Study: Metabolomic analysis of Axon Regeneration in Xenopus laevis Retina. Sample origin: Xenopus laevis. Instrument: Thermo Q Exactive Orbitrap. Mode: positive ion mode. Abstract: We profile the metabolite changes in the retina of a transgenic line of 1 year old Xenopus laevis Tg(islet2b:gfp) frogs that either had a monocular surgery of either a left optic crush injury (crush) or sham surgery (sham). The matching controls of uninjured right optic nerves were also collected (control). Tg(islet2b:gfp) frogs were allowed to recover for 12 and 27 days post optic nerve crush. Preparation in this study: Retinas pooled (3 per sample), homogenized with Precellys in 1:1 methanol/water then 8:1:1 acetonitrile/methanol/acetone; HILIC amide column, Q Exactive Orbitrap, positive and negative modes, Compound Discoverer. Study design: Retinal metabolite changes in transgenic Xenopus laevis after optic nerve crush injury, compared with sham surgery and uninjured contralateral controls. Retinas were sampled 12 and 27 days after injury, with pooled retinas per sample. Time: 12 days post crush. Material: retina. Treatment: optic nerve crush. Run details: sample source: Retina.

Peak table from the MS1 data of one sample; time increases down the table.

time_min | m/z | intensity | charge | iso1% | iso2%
1.07 | 635.412 | 2.2e5 | - | - | -
1.07 | 590.425 | 2.1e5 | - | - | -
1.07 | 205.074 | 2.1e5 | - | - | -
1.07 | 680.479 | 2.1e5 | - | - | -
1.07 | 270.315 | 2.1e5 | - | - | -
1.07 | 258.279 | 2.1e5 | - | - | -
1.07 | 220.090 | 2.0e5 | - | - | -
1.07 | 71.082 | 2.0e5 | - | - | -
1.07 | 415.211 | 2.0e5 | - | - | -
1.07 | 549.339 | 2.0e5 | - | - | -
1.07 | 106.065 | 2.0e5 | - | - | -
1.07 | 485.387 | 2.0e5 | - | - | -
1.07 | 281.110 | 1.9e5 | - | - | -
1.07 | 608.384 | 1.9e5 | - | - | -
1.07 | 239.149 | 1.9e5 | - | - | -
1.07 | 245.110 | 1.9e5 | - | - | -
1.07 | 665.465 | 1.9e5 | - | - | -
1.07 | 111.092 | 1.9e5 | - | - | -
1.07 | 228.232 | 1.8e5 | - | - | -
1.07 | 703.378 | 1.8e5 | - | - | -
1.07 | 709.491 | 1.8e5 | - | - | -
1.07 | 616.462 | 1.8e5 | - | - | -
1.07 | 591.406 | 1.8e5 | - | - | -
1.07 | 150.128 | 1.8e5 | - | - | -
1.07 | 698.534 | 1.7e5 | - | - | -
1.07 | 763.379 | 1.7e5 | - | - | -
1.07 | 391.193 | 1.7e5 | - | - | -
1.07 | 634.451 | 1.7e5 | - | - | -
1.07 | 408.368 | 1.7e5 | - | - | -
1.07 | 433.283 | 1.7e5 | - | - | -
1.07 | 153.138 | 1.6e5 | - | - | -
1.07 | 114.128 | 1.6e5 | - | - | -
1.07 | 496.420 | 1.5e5 | - | - | -
1.07 | 477.309 | 1.5e5 | - | - | -
1.07 | 97.076 | 1.5e5 | - | - | -
1.07 | 242.247 | 1.5e5 | - | - | -
1.07 | 511.085 | 1.5e5 | - | - | -
1.07 | 713.444 | 1.5e5 | - | - | -
1.07 | 603.322 | 1.5e5 | - | - | -
1.07 | 231.113 | 1.4e5 | - | - | -
1.07 | 546.399 | 1.4e5 | - | - | -
1.07 | 527.311 | 1.4e5 | - | - | -
1.07 | 283.126 | 1.4e5 | - | - | -
1.07 | 252.144 | 1.4e5 | - | - | -
1.07 | 422.384 | 1.4e5 | - | - | -
1.07 | 350.326 | 1.4e5 | - | - | -
1.07 | 367.104 | 1.3e5 | - | - | -
1.11 | 340.320 | 2.4e5 | - | - | -
1.11 | 254.284 | 2.4e5 | - | - | -
1.11 | 679.438 | 2.0e5 | - | - | -
1.11 | 172.169 | 1.9e5 | - | - | -
1.11 | 105.104 | 1.8e5 | - | - | -
1.11 | 129.139 | 1.4e5 | - | - | -
1.16 | 349.183 | 1.7e6 | 1 | 22 | -
1.16 | 398.241 | 1.7e6 | - | - | -
1.16 | 346.310 | 1.6e6 | 1 | 22 | -
1.16 | 337.146 | 1.4e6 | 1 | 23 | 13
1.16 | 324.150 | 1.4e6 | 1 | 28 | -
1.16 | 179.063 | 1.4e6 | - | - | -
1.16 | 432.280 | 1.4e6 | - | - | -
1.16 | 566.344 | 1.4e6 | - | - | -
1.16 | 438.378 | 1.3e6 | 1 | 22 | -
1.16 | 526.430 | 1.3e6 | - | - | -
1.16 | 482.404 | 1.3e6 | 1 | 34 | -
1.16 | 331.208 | 1.3e6 | - | - | -
1.16 | 488.357 | 1.3e6 | 1 | 27 | -
1.16 | 273.167 | 1.2e6 | - | - | -
1.16 | 342.101 | 1.2e6 | 1 | 25 | -
1.16 | 393.209 | 1.2e6 | 1 | 23 | -
1.16 | 443.333 | 1.2e6 | 1 | 17 | 15
1.16 | 144.982 | 1.2e6 | - | - | -
1.16 | 453.167 | 1.1e6 | 1 | 28 | -
1.16 | 437.193 | 1.1e6 | - | - | -
1.16 | 219.095 | 1.1e6 | - | - | -
1.16 | 132.102 | 1.1e6 | - | - | -
1.16 | 468.389 | 1.1e6 | 1 | 28 | -
1.16 | 454.373 | 1.1e6 | 1 | 32 | -
1.16 | 487.359 | 1.0e6 | - | - | -
1.16 | 512.415 | 1.0e6 | 1 | 23 | -
1.16 | 228.268 | 1.0e6 | - | - | -
1.16 | 522.318 | 1.0e6 | 1 | 24 | -
1.16 | 459.328 | 9.9e5 | - | - | -
1.16 | 125.107 | 9.6e5 | - | - | -
1.16 | 429.318 | 9.5e5 | 1 | 24 | -
1.16 | 410.347 | 9.5e5 | - | - | -
1.16 | 365.157 | 9.5e5 | - | - | -
1.16 | 394.352 | 9.0e5 | 1 | 21 | -
1.16 | 484.383 | 8.9e5 | 1 | 30 | -
1.16 | 449.286 | 8.7e5 | - | - | -
1.16 | 318.278 | 8.7e5 | 1 | 30 | -
1.16 | 698.423 | 8.7e5 | 1 | 38 | -
1.16 | 314.305 | 8.6e5 | - | - | -
1.16 | 415.302 | 8.5e5 | - | - | -
1.16 | 326.377 | 8.5e5 | 1 | 30 | -
1.16 | 327.073 | 8.4e5 | - | - | -
1.16 | 527.274 | 8.3e5 | 1 | 21 | 34
1.16 | 483.248 | 8.2e5 | 1 | 23 | 21
1.16 | 203.175 | 8.0e5 | - | - | -
1.16 | 542.425 | 7.9e5 | 1 | 37 | -
1.16 | 424.362 | 7.9e5 | 1 | 19 | -
1.16 | 409.183 | 7.9e5 | - | - | -
1.16 | 437.235 | 7.7e5 | - | - | -
1.16 | 556.441 | 7.7e5 | 1 | 38 | 4
1.16 | 118.123 | 7.7e5 | - | - | -
1.16 | 141.138 | 7.6e5 | - | - | -
1.16 | 270.279 | 7.6e5 | - | - | -
1.16 | 528.409 | 7.6e5 | - | - | -
1.16 | 296.294 | 7.6e5 | - | - | -
1.16 | 119.118 | 7.6e5 | - | - | -
1.16 | 118.086 | 7.5e5 | - | - | -
1.16 | 155.144 | 7.5e5 | - | - | -
1.16 | 301.075 | 7.5e5 | - | - | -
1.16 | 371.091 | 7.4e5 | 1 | 33 | -
1.16 | 440.357 | 7.2e5 | 1 | 23 | -
1.16 | 139.123 | 7.2e5 | - | - | -
1.16 | 348.325 | 7.1e5 | - | - | -
1.16 | 321.130 | 7.1e5 | - | - | -
1.16 | 411.161 | 7.0e5 | 1 | 23 | -
1.16 | 531.386 | 6.9e5 | - | - | -
1.16 | 553.313 | 6.9e5 | 1 | 35 | -
1.16 | 444.331 | 6.9e5 | 1 | 27 | -
1.16 | 571.299 | 6.9e5 | - | - | -
1.16 | 479.358 | 6.9e5 | - | - | -
1.16 | 132.003 | 6.8e5 | - | - | -
1.16 | 445.313 | 6.8e5 | - | - | -
1.16 | 631.300 | 6.7e5 | 1 | 45 | 36
1.16 | 587.273 | 6.6e5 | - | - | -
1.16 | 313.321 | 6.3e5 | 1 | 29 | -
1.16 | 271.274 | 6.3e5 | - | - | -
1.16 | 396.331 | 6.3e5 | - | - | -
1.16 | 312.289 | 6.2e5 | - | - | -
1.16 | 641.365 | 6.2e5 | - | - | -
1.16 | 401.287 | 6.1e5 | - | - | -
1.16 | 208.118 | 6.0e5 | - | - | -
1.16 | 478.292 | 6.0e5 | - | - | -
1.16 | 517.370 | 5.9e5 | - | - | -
1.16 | 301.216 | 5.8e5 | - | - | -
1.16 | 658.509 | 5.7e5 | 1 | 33 | -
1.16 | 399.307 | 5.7e5 | - | - | -
1.16 | 277.104 | 5.6e5 | - | - | -
1.16 | 116.107 | 5.5e5 | - | - | -
1.16 | 366.321 | 5.4e5 | - | - | -
1.16 | 621.439 | 5.4e5 | - | - | -
1.16 | 581.365 | 5.3e5 | 1 | 29 | -
1.16 | 146.980 | 5.3e5 | - | - | -
1.16 | 600.467 | 5.3e5 | 1 | 37 | -
1.16 | 173.107 | 5.2e5 | - | - | -
1.16 | 685.391 | 5.2e5 | - | - | -
1.16 | 195.122 | 5.2e5 | - | - | -
1.16 | 473.264 | 5.1e5 | 1 | 30 | -
1.16 | 342.336 | 5.1e5 | - | - | -
1.16 | 477.343 | 5.1e5 | - | - | -
1.16 | 212.149 | 5.1e5 | - | - | -
1.16 | 577.413 | 5.0e5 | - | - | -
1.16 | 380.336 | 5.0e5 | - | - | -
1.16 | 675.326 | 5.0e5 | 1 | 42 | 38
1.16 | 366.291 | 5.0e5 | - | - | -
1.16 | 572.436 | 5.0e5 | 1 | 38 | -
1.16 | 387.086 | 4.9e5 | - | - | -
1.16 | 481.261 | 4.9e5 | - | - | -
1.16 | 330.315 | 4.8e5 | - | - | -
1.16 | 453.209 | 4.8e5 | - | - | -
1.16 | 220.090 | 4.7e5 | - | - | -
1.16 | 461.348 | 4.7e5 | - | - | -
1.16 | 543.247 | 4.7e5 | - | - | -
1.16 | 497.235 | 4.6e5 | - | - | -
1.16 | 533.386 | 4.4e5 | - | - | -
1.16 | 285.290 | 4.4e5 | - | - | -
1.16 | 160.133 | 4.4e5 | - | - | -
1.16 | 251.185 | 4.3e5 | - | - | -
1.16 | 414.215 | 4.3e5 | - | - | -
1.16 | 611.374 | 4.3e5 | - | - | -
1.16 | 299.305 | 4.2e5 | - | - | -
1.16 | 196.206 | 4.2e5 | - | - | -
1.16 | 285.327 | 4.2e5 | - | - | -
1.16 | 164.040 | 4.1e5 | - | - | -
1.16 | 509.287 | 4.1e5 | - | - | -
1.16 | 742.449 | 4.0e5 | 1 | 51 | -
1.16 | 155.154 | 4.0e5 | - | - | -
1.16 | 268.211 | 4.0e5 | - | - | -
1.16 | 127.123 | 4.0e5 | - | - | -
1.16 | 242.284 | 4.0e5 | - | - | -
1.16 | 564.358 | 4.0e5 | - | - | -
1.16 | 444.308 | 3.9e5 | - | - | -
1.16 | 702.535 | 3.9e5 | 1 | 39 | -
1.16 | 221.074 | 3.9e5 | - | - | -
1.16 | 302.284 | 3.9e5 | - | - | -
1.16 | 405.053 | 3.9e5 | - | - | -
1.16 | 655.400 | 3.8e5 | - | - | -
1.16 | 659.582 | 3.8e5 | - | - | -
1.16 | 385.292 | 3.8e5 | - | - | -
1.16 | 489.339 | 3.8e5 | - | - | -
1.16 | 371.276 | 3.8e5 | - | - | -
1.16 | 665.465 | 3.8e5 | - | - | -
1.16 | 659.352 | 3.7e5 | - | - | -
1.16 | 338.260 | 3.7e5 | - | - | -
1.16 | 547.279 | 3.7e5 | - | - | -
1.16 | 519.328 | 3.6e5 | - | - | -
1.16 | 630.477 | 3.6e5 | - | - | -
1.16 | 475.302 | 3.6e5 | - | - | -
1.16 | 400.305 | 3.5e5 | - | - | -
1.16 | 368.424 | 3.5e5 | - | - | -
1.16 | 449.348 | 3.5e5 | - | - | -
1.16 | 326.253 | 3.5e5 | - | - | -
1.16 | 494.316 | 3.5e5 | - | - | -
1.16 | 644.493 | 3.4e5 | - | - | -
1.16 | 277.077 | 3.4e5 | - | - | -
1.16 | 591.385 | 3.4e5 | - | - | -
1.16 | 447.382 | 3.4e5 | - | - | -
1.16 | 505.313 | 3.4e5 | - | - | -
1.16 | 258.279 | 3.4e5 | - | - | -
1.16 | 538.342 | 3.4e5 | - | - | -
1.16 | 111.092 | 3.4e5 | - | - | -
1.16 | 571.460 | 3.3e5 | - | - | -
1.16 | 719.352 | 3.3e5 | - | - | -
1.16 | 231.127 | 3.3e5 | - | - | -
1.16 | 503.333 | 3.2e5 | - | - | -
1.16 | 405.260 | 3.1e5 | - | - | -
1.16 | 357.260 | 3.1e5 | - | - | -
1.16 | 786.475 | 3.1e5 | - | - | -
1.16 | 91.055 | 3.1e5 | - | - | -
1.16 | 233.078 | 3.1e5 | - | - | -
1.16 | 439.221 | 3.0e5 | - | - | -
1.16 | 434.266 | 3.0e5 | - | - | -
1.16 | 148.097 | 3.0e5 | - | - | -
1.16 | 674.504 | 2.9e5 | - | - | -
1.16 | 270.315 | 2.9e5 | - | - | -
1.16 | 220.079 | 2.9e5 | - | - | -
1.16 | 174.149 | 2.7e5 | - | - | -
1.16 | 71.082 | 2.7e5 | - | - | -
1.16 | 635.412 | 2.7e5 | - | - | -
1.16 | 239.148 | 2.7e5 | - | - | -
1.16 | 313.198 | 2.7e5 | - | - | -
1.16 | 374.341 | 2.7e5 | - | - | -
1.16 | 391.193 | 2.7e5 | - | - | -
1.16 | 527.311 | 2.7e5 | - | - | -
1.16 | 577.370 | 2.6e5 | - | - | -
1.16 | 193.181 | 2.6e5 | - | - | -
1.16 | 114.128 | 2.6e5 | - | - | -
1.16 | 206.076 | 2.6e5 | - | - | -
1.16 | 158.154 | 2.5e5 | - | - | -
1.16 | 499.221 | 2.5e5 | - | - | -
1.16 | 153.138 | 2.5e5 | - | - | -
1.16 | 608.384 | 2.5e5 | - | - | -
1.16 | 688.519 | 2.5e5 | - | - | -
1.16 | 698.534 | 2.5e5 | - | - | -
1.16 | 312.362 | 2.5e5 | - | - | -
1.16 | 349.273 | 2.5e5 | - | - | -
1.16 | 607.381 | 2.5e5 | - | - | -
1.16 | 541.261 | 2.5e5 | - | - | -
1.16 | 616.330 | 2.4e5 | - | - | -
1.16 | 368.352 | 2.4e5 | - | - | -
1.16 | 615.486 | 2.4e5 | - | - | -
1.16 | 540.446 | 2.4e5 | - | - | -
1.16 | 400.253 | 2.4e5 | - | - | -
1.16 | 389.250 | 2.3e5 | - | - | -
1.16 | 280.299 | 2.3e5 | - | - | -
1.16 | 206.102 | 2.3e5 | - | - | -
1.16 | 621.397 | 2.3e5 | - | - | -
1.16 | 589.271 | 2.3e5 | - | - | -
1.16 | 545.245 | 2.3e5 | - | - | -
1.16 | 206.079 | 2.3e5 | - | - | -
1.16 | 703.378 | 2.3e5 | - | - | -
1.16 | 466.409 | 2.3e5 | - | - | -
1.16 | 709.491 | 2.3e5 | - | - | -
1.16 | 518.310 | 2.2e5 | - | - | -
1.16 | 722.503 | 2.2e5 | - | - | -
1.16 | 796.540 | 2.2e5 | - | - | -
1.16 | 477.309 | 2.2e5 | - | - | -
1.16 | 308.242 | 2.2e5 | - | - | -
1.16 | 511.085 | 2.2e5 | - | - | -
1.16 | 502.372 | 2.2e5 | - | - | -
1.16 | 605.422 | 2.2e5 | - | - | -
1.16 | 228.232 | 2.2e5 | - | - | -
1.16 | 202.180 | 2.2e5 | - | - | -
1.16 | 452.321 | 2.1e5 | - | - | -
1.16 | 186.185 | 2.1e5 | - | - | -
1.16 | 479.094 | 2.1e5 | - | - | -
1.16 | 480.289 | 2.1e5 | - | - | -
1.16 | 355.281 | 2.0e5 | - | - | -
1.16 | 422.383 | 2.0e5 | - | - | -
1.16 | 540.425 | 2.0e5 | - | - | -
1.16 | 140.068 | 2.0e5 | - | - | -
1.16 | 763.378 | 2.0e5 | - | - | -
1.16 | 457.277 | 2.0e5 | - | - | -
1.16 | 90.977 | 2.0e5 | - | - | -
1.16 | 587.454 | 2.0e5 | - | - | -
1.16 | 245.110 | 2.0e5 | - | - | -
1.16 | 452.393 | 1.9e5 | - | - | -
1.16 | 368.288 | 1.9e5 | - | - | -
1.16 | 868.527 | 1.9e5 | - | - | -
1.16 | 660.488 | 1.9e5 | - | - | -
1.16 | 350.326 | 1.9e5 | - | - | -
1.16 | 104.993 | 1.9e5 | - | - | -
1.16 | 546.399 | 1.8e5 | - | - | -
1.16 | 144.138 | 1.8e5 | - | - | -
1.16 | 678.477 | 1.8e5 | - | - | -
1.16 | 603.321 | 1.8e5 | - | - | -
1.16 | 408.367 | 1.7e5 | - | - | -
1.16 | 507.328 | 1.7e5 | - | - | -
1.16 | 551.354 | 1.7e5 | - | - | -
1.16 | 340.257 | 1.7e5 | - | - | -
1.16 | 766.529 | 1.7e5 | - | - | -
1.16 | 521.335 | 1.7e5 | - | - | -
1.16 | 367.104 | 1.6e5 | - | - | -
1.16 | 577.391 | 1.6e5 | - | - | -
1.16 | 681.483 | 1.6e5 | - | - | -
1.16 | 593.365 | 1.6e5 | - | - | -
1.16 | 322.295 | 1.5e5 | - | - | -
1.16 | 790.586 | 1.5e5 | - | - | -
1.16 | 283.126 | 1.5e5 | - | - | -
1.16 | 130.159 | 1.5e5 | - | - | -
1.16 | 663.464 | 1.5e5 | - | - | -
1.16 | 283.175 | 1.4e5 | - | - | -
1.16 | 297.105 | 1.4e5 | - | - | -
1.16 | 524.415 | 1.4e5 | - | - | -
1.16 | 709.513 | 1.4e5 | - | - | -
1.16 | 577.206 | 1.4e5 | - | - | -
1.16 | 684.561 | 1.3e5 | - | - | -
1.20 | 626.394 | 1.6e5 | - | - | -
1.21 | 87.092 | 4.8e5 | - | - | -
1.27 | 432.237 | 7.9e5 | - | - | -
1.27 | 461.271 | 3.7e5 | - | - | -
1.27 | 449.286 | 3.7e5 | - | - | -
1.27 | 437.192 | 3.3e5 | - | - | -
1.27 | 301.074 | 3.1e5 | - | - | -
1.27 | 132.003 | 2.7e5 | - | - | -
1.27 | 203.175 | 2.7e5 | - | - | -
1.27 | 399.307 | 2.4e5 | - | - | -
1.27 | 540.424 | 2.1e5 | - | - | -
1.37 | 195.123 | 1.8e6 | - | - | -
1.37 | 239.149 | 1.7e6 | - | - | -
1.37 | 147.121 | 1.7e6 | - | - | -
1.37 | 155.145 | 1.7e6 | - | - | -
1.37 | 365.157 | 1.5e6 | - | - | -
1.37 | 301.075 | 1.5e6 | - | - | -
1.37 | 139.123 | 1.5e6 | - | - | -
1.37 | 116.107 | 1.5e6 | - | - | -
1.37 | 119.118 | 1.4e6 | - | - | -
1.37 | 146.980 | 1.4e6 | - | - | -
1.37 | 103.095 | 1.4e6 | - | - | -
1.37 | 318.279 | 1.4e6 | 1 | 23 | -
1.37 | 81.045 | 1.4e6 | - | - | -
1.37 | 251.185 | 1.3e6 | - | - | -
1.37 | 212.149 | 1.3e6 | - | - | -
1.37 | 118.087 | 1.3e6 | - | - | -
1.37 | 100.113 | 1.3e6 | - | - | -
1.37 | 296.295 | 1.3e6 | 1 | 19 | -
1.37 | 160.133 | 1.3e6 | - | - | -
1.37 | 90.977 | 1.3e6 | - | - | -
1.37 | 393.209 | 1.3e6 | 1 | 16 | -
1.37 | 123.079 | 1.2e6 | - | - | -
1.37 | 460.268 | 1.2e6 | - | - | -
1.37 | 179.064 | 1.2e6 | - | - | -
1.37 | 326.378 | 1.2e6 | 1 | 28 | -
1.37 | 421.317 | 1.2e6 | 1 | 24 | -
1.37 | 270.279 | 1.2e6 | - | - | -
1.37 | 342.337 | 1.2e6 | - | - | -
1.37 | 312.289 | 1.1e6 | - | - | -
1.37 | 488.357 | 1.1e6 | 1 | 30 | -
1.37 | 337.146 | 1.1e6 | 1 | 24 | -
1.37 | 314.305 | 1.1e6 | - | - | -
1.37 | 522.319 | 1.0e6 | 1 | 26 | 29
1.37 | 409.183 | 1.0e6 | - | - | -
1.37 | 597.340 | 1.0e6 | 1 | 22 | -
1.37 | 493.313 | 1.0e6 | 1 | 28 | -
1.37 | 398.241 | 9.9e5 | - | - | -
1.37 | 203.176 | 9.7e5 | - | - | -
1.37 | 553.313 | 9.5e5 | 1 | 31 | -
1.37 | 127.123 | 9.3e5 | - | - | -
1.37 | 242.284 | 9.2e5 | - | - | -
1.37 | 641.366 | 9.0e5 | 1 | 22 | -
1.37 | 348.326 | 8.8e5 | 1 | 26 | -
1.37 | 121.975 | 8.7e5 | - | - | -
1.37 | 371.092 | 8.6e5 | 1 | 23 | -
1.37 | 587.274 | 8.3e5 | - | - | -
1.37 | 631.301 | 8.2e5 | 1 | 27 | 36
1.37 | 233.079 | 7.8e5 | - | - | -
1.37 | 537.339 | 7.7e5 | 1 | 29 | -
1.37 | 114.111 | 7.7e5 | - | - | -
1.37 | 443.334 | 7.6e5 | - | - | -
1.37 | 330.315 | 7.5e5 | - | - | -
1.37 | 453.209 | 7.5e5 | - | - | -
1.37 | 449.287 | 7.2e5 | - | - | -
1.37 | 482.404 | 7.2e5 | 1 | 27 | -
1.37 | 173.107 | 7.2e5 | - | - | -
1.37 | 102.128 | 7.2e5 | - | - | -
1.37 | 155.154 | 7.2e5 | - | - | -
1.37 | 220.090 | 7.0e5 | - | - | -
1.37 | 313.321 | 7.0e5 | 1 | 23 | -
1.37 | 527.274 | 7.0e5 | 1 | 34 | 34
1.37 | 302.284 | 6.9e5 | - | - | -
1.37 | 581.366 | 6.9e5 | 1 | 39 | -
1.37 | 271.274 | 6.7e5 | - | - | -
1.37 | 299.121 | 6.7e5 | 1 | 26 | -
1.37 | 111.092 | 6.6e5 | - | - | -
1.37 | 123.055 | 6.4e5 | - | - | -
1.37 | 483.248 | 6.3e5 | - | - | -
1.37 | 675.327 | 6.2e5 | 1 | 33 | 32
1.37 | 285.290 | 6.1e5 | - | - | -
